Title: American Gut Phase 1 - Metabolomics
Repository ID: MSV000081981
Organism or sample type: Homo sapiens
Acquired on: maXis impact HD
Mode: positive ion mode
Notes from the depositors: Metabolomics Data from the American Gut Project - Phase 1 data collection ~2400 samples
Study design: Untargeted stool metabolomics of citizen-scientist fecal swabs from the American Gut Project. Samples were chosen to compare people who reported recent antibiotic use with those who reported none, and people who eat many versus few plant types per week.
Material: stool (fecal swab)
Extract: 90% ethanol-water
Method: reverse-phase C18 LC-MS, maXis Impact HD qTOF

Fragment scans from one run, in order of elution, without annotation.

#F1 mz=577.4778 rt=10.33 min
msms = [(87.0407, 10), (239.2356, 11), (247.2018, 6), (251.2322, 11), (265.2527, 9), (313.3056, 7), (346.3247, 8), (459.3849, 5), (510.9728, 6), (547.3508, 6), (557.4667, 6), (561.5344, 7), (562.4917, 6), (574.3933, 8), (574.5388, 6), (574.9036, 7), (575.3484, 22), (575.4080, 27), (577.4758, 100)]

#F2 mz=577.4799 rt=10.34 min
msms = [(117.0920, 6), (147.1150, 2), (204.1577, 3), (242.2821, 2), (261.1738, 3), (278.2211, 3), (281.0839, 3), (283.2562, 3), (310.3172, 5), (335.1186, 3), (341.1271, 2), (445.2281, 3), (502.5466, 3), (516.5452, 3), (540.3938, 2), (557.4536, 3), (574.3652, 6), (575.2248, 3), (575.3649, 11), (575.4078, 10), (575.5025, 2), (577.4792, 100)]

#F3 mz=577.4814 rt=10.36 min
msms = [(87.0481, 2), (227.1958, 1), (256.9503, 3), (301.1962, 2), (310.2751, 2), (317.2542, 2), (341.1344, 2), (393.2143, 1), (399.3768, 3), (471.2317, 2), (498.3900, 2), (518.3337, 3), (559.5147, 2), (562.5433, 2), (564.5639, 3), (573.5848, 2), (574.3977, 3), (574.4892, 2), (575.4016, 10), (575.4737, 2), (575.5235, 2), (577.4805, 100)]

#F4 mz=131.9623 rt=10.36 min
msms = [(86.0971, 8), (121.9664, 100), (123.9671, 10), (131.9606, 35)]

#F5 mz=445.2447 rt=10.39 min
msms = [(199.1192, 8), (207.1416, 5), (266.1085, 6), (330.8230, 6), (386.9857, 8), (399.2354, 18), (400.2451, 12), (426.3297, 6), (427.7848, 9), (442.3927, 4), (442.4555, 7), (443.2969, 20), (443.3305, 40), (445.2388, 100)]

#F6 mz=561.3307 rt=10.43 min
msms = [(121.1002, 5), (245.2276, 5), (246.2278, 5), (281.2509, 4), (319.2591, 6), (335.1834, 5), (337.1969, 6), (457.2866, 6), (491.2930, 7), (515.3156, 8), (521.7812, 5), (559.1711, 4), (559.3831, 100), (559.5170, 57), (561.3232, 99)]

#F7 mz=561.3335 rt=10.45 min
msms = [(140.0634, 17), (189.1673, 5), (196.0924, 4), (226.9493, 8), (266.2476, 4), (283.1579, 5), (299.3038, 4), (308.3447, 8), (310.3095, 5), (327.3311, 6), (401.9258, 6), (457.2793, 4), (469.3282, 8), (508.2669, 4), (515.3140, 6), (517.2427, 4), (519.2869, 6), (520.4610, 4), (559.1699, 4), (559.3800, 98), (559.5153, 65), (561.3267, 100)]

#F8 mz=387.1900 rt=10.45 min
msms = [(133.0865, 23), (203.0242, 20), (217.0827, 24), (283.1515, 18), (301.1530, 17), (303.1424, 23), (339.3535, 26), (341.1908, 55), (342.9016, 17), (343.1881, 25), (353.8041, 23), (385.2070, 19), (385.2591, 100), (385.3664, 16)]

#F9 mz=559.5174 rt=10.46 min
msms = [(87.0469, 3), (90.9798, 4), (107.0857, 2), (124.0864, 2), (151.1105, 2), (183.0587, 4), (200.2082, 2), (226.1173, 2), (245.2345, 3), (313.2031, 3), (321.1369, 2), (328.2392, 3), (458.2858, 2), (473.2743, 4), (515.3173, 4), (520.2771, 2), (538.5135, 3), (556.2522, 2), (556.3691, 3), (556.4944, 2), (557.4475, 2), (559.5154, 100)]

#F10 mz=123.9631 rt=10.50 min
msms = [(121.9678, 3), (123.9640, 100)]
